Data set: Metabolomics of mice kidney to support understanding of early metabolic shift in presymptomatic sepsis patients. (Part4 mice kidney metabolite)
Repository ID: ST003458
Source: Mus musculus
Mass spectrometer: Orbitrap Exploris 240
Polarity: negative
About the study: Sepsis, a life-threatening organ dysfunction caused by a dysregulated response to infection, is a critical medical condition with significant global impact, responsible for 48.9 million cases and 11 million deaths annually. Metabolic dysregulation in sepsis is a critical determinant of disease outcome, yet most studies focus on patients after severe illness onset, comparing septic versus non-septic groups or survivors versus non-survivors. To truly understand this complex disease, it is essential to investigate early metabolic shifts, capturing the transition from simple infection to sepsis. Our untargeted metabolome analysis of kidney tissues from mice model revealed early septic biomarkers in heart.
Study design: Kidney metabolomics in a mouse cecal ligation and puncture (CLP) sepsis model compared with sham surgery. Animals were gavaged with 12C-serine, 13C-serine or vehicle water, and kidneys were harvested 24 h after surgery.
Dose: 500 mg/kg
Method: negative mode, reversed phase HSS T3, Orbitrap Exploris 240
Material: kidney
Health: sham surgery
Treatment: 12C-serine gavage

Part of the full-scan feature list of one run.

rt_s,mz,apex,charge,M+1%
721,462.878,6.6e4,-,-
721,266.896,4.9e4,-,-
722,203.087,1.0e5,-,-
722,284.878,6.6e4,-,-
722,285.853,6.6e4,-,-
722,425.170,6.3e4,-,-
722,328.891,4.7e4,-,-
722,455.786,4.7e4,-,-
724,529.802,4.1e5,-,-
724,212.911,3.9e5,-,-
724,252.916,3.8e5,-,-
724,338.874,3.6e5,-,-
724,183.856,3.2e5,-,-
724,199.851,2.2e5,-,-
724,219.951,2.1e5,-,-
724,158.939,1.7e5,-,-
724,201.867,1.7e5,-,-
724,102.932,1.5e5,-,-
724,223.901,1.4e5,-,-
724,132.923,1.3e5,-,-
724,350.858,1.3e5,-,-
724,561.865,1.2e5,-,-
724,515.823,1.2e5,-,-
724,235.827,1.2e5,-,-
724,209.923,1.1e5,-,-
724,114.949,1.1e5,-,-
724,175.962,1.1e5,-,-
724,142.929,1.1e5,-,-
724,498.785,1.0e5,-,-
724,259.872,9.9e4,-,-
724,262.858,9.7e4,-,-
724,229.862,9.0e4,-,-
724,356.130,8.7e4,-,-
724,207.931,8.5e4,-,-
724,500.784,7.7e4,-,-
724,418.846,7.2e4,-,-
724,215.934,6.5e4,-,-
724,223.951,6.3e4,-,-
724,202.929,6.2e4,-,-
724,297.864,6.0e4,-,-
